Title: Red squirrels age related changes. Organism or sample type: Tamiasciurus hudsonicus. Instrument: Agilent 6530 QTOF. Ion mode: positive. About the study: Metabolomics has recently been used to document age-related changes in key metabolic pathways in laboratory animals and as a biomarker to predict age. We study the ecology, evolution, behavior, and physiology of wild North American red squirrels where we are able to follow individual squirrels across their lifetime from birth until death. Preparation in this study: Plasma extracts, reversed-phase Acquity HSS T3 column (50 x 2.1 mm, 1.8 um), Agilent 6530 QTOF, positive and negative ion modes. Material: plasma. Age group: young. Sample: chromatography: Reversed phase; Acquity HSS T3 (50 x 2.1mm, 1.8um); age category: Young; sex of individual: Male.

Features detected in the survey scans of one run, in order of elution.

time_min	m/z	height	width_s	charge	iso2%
23.25	645.452	2.7e3	8	-	-
23.25	606.458	2.3e3	3	-	-
23.25	796.548	1.4e4	4	1	-
23.25	790.557	5.6e3	5	1	-
23.25	688.548	3.7e3	3	-	-
23.25	370.233	2.7e3	4	-	-
23.25	431.338	2.6e3	3	-	-
23.25	672.565	2.5e3	3	-	-
23.26	363.290	3.4e3	4	-	-
23.26	473.327	2.7e3	5	-	-
23.27	567.375	1.0e4	3	-	-
23.27	774.563	7.6e3	5	1	21
23.27	721.561	2.8e3	9	-	-
23.28	671.551	4.7e3	9	-	-
23.28	457.329	3.4e3	3	-	-
23.28	900.743	2.7e3	3	-	-
23.28	144.974	2.5e3	6	-	-
23.29	678.526	3.9e3	3	-	-
23.30	639.409	2.4e3	6	1	-
23.30	675.676	1.4e4	3	1	13
23.30	188.648	6.6e3	3	-	-
23.30	383.398	6.0e3	4	1	-
23.30	422.297	4.8e3	2	-	-
23.30	440.267	3.6e3	2	-	-
23.30	704.550	3.3e3	3	-	-
23.30	419.292	3.2e3	3	-	-
23.30	396.257	3.2e3	3	-	-
23.30	209.160	2.9e3	2	-	-
23.30	395.265	2.7e3	5	-	-
23.31	433.272	1.0e4	3	-	-
23.31	408.244	9.7e3	4	-	-
23.31	349.244	8.9e3	3	1	-
23.31	687.552	7.4e3	10	1	-
23.31	309.695	6.6e3	4	2	-
23.31	611.426	5.9e3	4	1	-
23.31	409.328	5.2e3	4	1	-
23.31	410.237	4.4e3	4	-	-
23.32	614.374	1.5e4	3	1	-
23.32	423.321	6.5e3	3	-	-
23.32	392.241	4.4e3	4	-	-
23.32	593.406	4.3e3	4	-	-
23.32	673.501	4.1e3	5	-	-
23.32	413.271	2.9e3	4	-	-
23.32	815.582	2.8e3	4	-	-
23.33	553.408	5.5e3	4	1	-
23.33	820.572	2.8e3	4	-	-
23.33	625.416	2.7e3	5	-	-
23.33	850.701	2.3e3	6	1	-
23.34	818.587	9.3e3	8	1	-
23.34	401.341	6.8e3	3	-	-
23.34	527.340	6.7e3	3	1	-
23.34	428.770	3.0e3	6	-	-
23.34	876.712	2.5e3	6	-	-
23.35	144.968	3.5e3	10	-	-
23.35	146.957	2.4e3	26	-	-
23.35	192.116	9.4e3	3	-	-
23.35	628.432	5.1e3	4	1	-
23.35	794.535	2.9e3	9	-	-
23.35	313.253	2.9e3	3	-	-
23.36	180.116	1.4e4	4	2	-
23.36	838.557	7.2e3	9	1	-
23.36	686.449	2.6e3	4	2	-
23.37	606.449	1.5e4	4	1	-
23.37	427.764	5.7e3	6	2	-
23.37	421.329	4.3e3	4	-	-
23.37	664.439	3.4e3	4	2	-
23.37	322.703	2.8e3	4	-	-
23.38	642.421	5.6e3	4	2	-
23.38	315.244	3.6e3	3	-	-
23.38	289.252	3.0e3	3	-	-
23.39	620.417	5.5e3	4	1	-
23.39	620.910	3.8e3	3	-	-
23.39	797.549	2.7e3	6	-	-
23.40	155.111	1.4e4	3	2	-
23.40	290.237	1.3e4	3	-	-
23.40	271.262	1.1e4	3	1	-
23.40	517.336	8.5e3	3	1	-
23.40	196.135	8.2e3	4	2	-
23.40	598.397	6.6e3	4	2	-
23.40	369.351	5.7e3	17	1	-
23.40	310.750	5.6e3	3	-	-
23.40	798.562	5.5e3	13	-	-
23.40	293.244	5.0e3	4	-	-
23.40	673.525	3.2e3	4	-	-
23.40	496.342	2.8e3	21	-	-
23.40	802.589	2.6e3	3	1	-
23.40	883.539	2.5e3	19	-	-
23.40	786.594	2.4e3	27	-	-
23.40	789.609	2.4e3	2	1	-
23.40	267.267	2.3e3	41	-	-
23.40	772.549	1.1e4	6	1	26
23.40	576.386	5.5e3	4	2	-
23.40	812.553	4.2e3	4	-	-
23.40	573.906	2.4e3	3	-	-
23.41	532.362	4.6e3	5	2	-
23.41	405.749	2.8e3	7	-	-
23.42	554.375	5.2e3	4	2	-
23.42	734.894	2.6e3	4	2	-
23.43	585.379	3.6e3	2	-	-
23.43	579.422	2.6e3	3	-	-
23.43	529.879	2.6e3	3	2	-
23.44	510.345	6.1e3	4	2	-
23.44	488.335	4.5e3	3	2	-
23.45	842.590	8.9e3	13	1	-
23.45	864.577	5.3e3	5	-	-
23.45	419.317	5.0e3	11	1	-
23.45	447.346	5.0e3	6	-	-
23.45	671.572	4.6e3	14	1	-
23.45	687.555	3.8e3	4	1	-
23.45	440.772	3.2e3	6	-	-
23.45	290.926	2.6e3	8	-	-
23.45	466.324	3.6e3	3	2	-
23.45	875.710	3.3e3	8	-	-
23.45	900.773	3.1e3	2	-	-
23.45	464.371	2.8e3	4	-	-
23.45	866.595	2.8e3	8	1	-
23.45	820.558	2.7e3	12	-	-
23.45	862.566	2.7e3	5	-	-
23.46	101.965	8.5e3	55	-	-
23.46	841.581	2.8e3	11	-	-
23.46	444.302	2.7e3	3	-	-
23.46	893.699	2.5e3	9	-	-
23.46	673.511	2.5e3	4	-	-
23.47	571.399	3.9e3	3	-	-
23.47	540.821	2.5e3	3	-	-
23.48	442.302	7.9e3	10	-	-
23.48	661.527	4.5e3	4	1	-
23.48	821.592	2.7e3	4	-	-
23.48	777.576	2.6e3	5	-	-
23.49	691.536	3.4e3	3	-	-
23.49	393.307	3.2e3	4	-	-
23.49	405.338	2.4e3	8	-	-
23.50	316.253	1.3e4	3	2	-
23.50	319.261	4.9e3	4	-	-
23.50	844.603	3.5e3	7	1	-
23.50	799.565	3.1e3	19	-	-
23.50	733.544	3.0e3	4	1	44
23.50	816.577	1.3e4	4	-	-
23.50	689.520	3.4e3	2	1	-
23.50	616.435	3.1e3	6	-	-
23.51	718.504	6.6e3	4	-	-
23.51	536.399	5.9e3	4	1	19
23.51	519.374	4.7e3	3	-	-
23.51	645.487	3.5e3	3	1	-
23.52	369.277	5.8e3	3	-	-
23.52	347.294	4.1e3	3	1	-
23.52	601.479	3.7e3	4	1	-
23.52	564.430	2.9e3	4	-	-
23.53	503.379	5.1e3	4	-	-
23.53	548.430	2.3e3	3	-	-
23.54	557.439	3.3e3	4	-	-
23.54	290.925	2.7e3	4	-	-
23.55	595.437	2.7e3	4	-	-
23.55	569.386	8.4e3	4	1	15
23.55	818.590	5.2e3	7	1	-
23.55	513.412	3.2e3	3	-	-
23.56	585.381	1.5e4	3	1	-
23.56	469.381	3.2e3	3	-	-
23.57	608.464	4.3e3	4	1	-
23.57	673.509	3.1e3	7	1	75
23.57	483.351	2.6e3	4	-	-
23.57	599.471	2.5e3	4	-	-
23.58	455.318	6.4e3	9	1	-
23.58	176.953	5.6e3	29	-	-
23.58	133.930	4.7e3	30	-	-
23.58	144.970	3.4e3	25	-	-
23.58	717.556	2.9e3	6	1	-
23.59	143.030	4.7e3	55	-	-
23.59	64.016	3.1e3	24	-	-
23.59	784.579	2.7e3	9	1	-
23.60	802.597	9.2e3	4	1	25
23.60	138.972	5.1e3	42	-	-
23.60	421.328	4.7e3	3	-	-
23.60	420.773	3.3e3	4	-	-
23.60	872.770	9.2e3	22	1	27
23.60	824.580	6.8e3	7	1	-
23.60	167.010	6.5e3	56	-	-
23.60	912.607	5.3e3	4	1	-
23.60	723.505	4.6e3	4	1	-
23.60	139.983	3.6e3	55	-	-
23.60	899.727	3.6e3	13	-	-
23.60	547.340	3.6e3	3	-	-
23.60	897.769	3.1e3	23	1	-
23.60	917.711	3.1e3	23	1	42
23.60	875.718	2.9e3	13	-	-
23.60	479.377	2.4e3	6	-	-
23.61	947.732	8.6e3	3	1	28
23.61	271.679	4.4e3	3	2	-
23.61	826.594	4.3e3	17	-	-
23.61	756.560	3.8e3	3	1	-
23.61	122.977	3.4e3	42	-	-
23.61	707.567	3.3e3	4	1	-
23.61	97.969	3.1e3	54	-	-
23.61	187.983	3.0e3	54	-	-
23.61	851.701	2.9e3	14	-	-
23.61	848.768	2.4e3	14	-	-
23.61	951.743	2.3e3	28	-	-
23.62	925.747	2.7e3	13	-	-
23.62	816.575	2.4e3	4	-	-
23.63	595.430	4.0e3	7	1	-
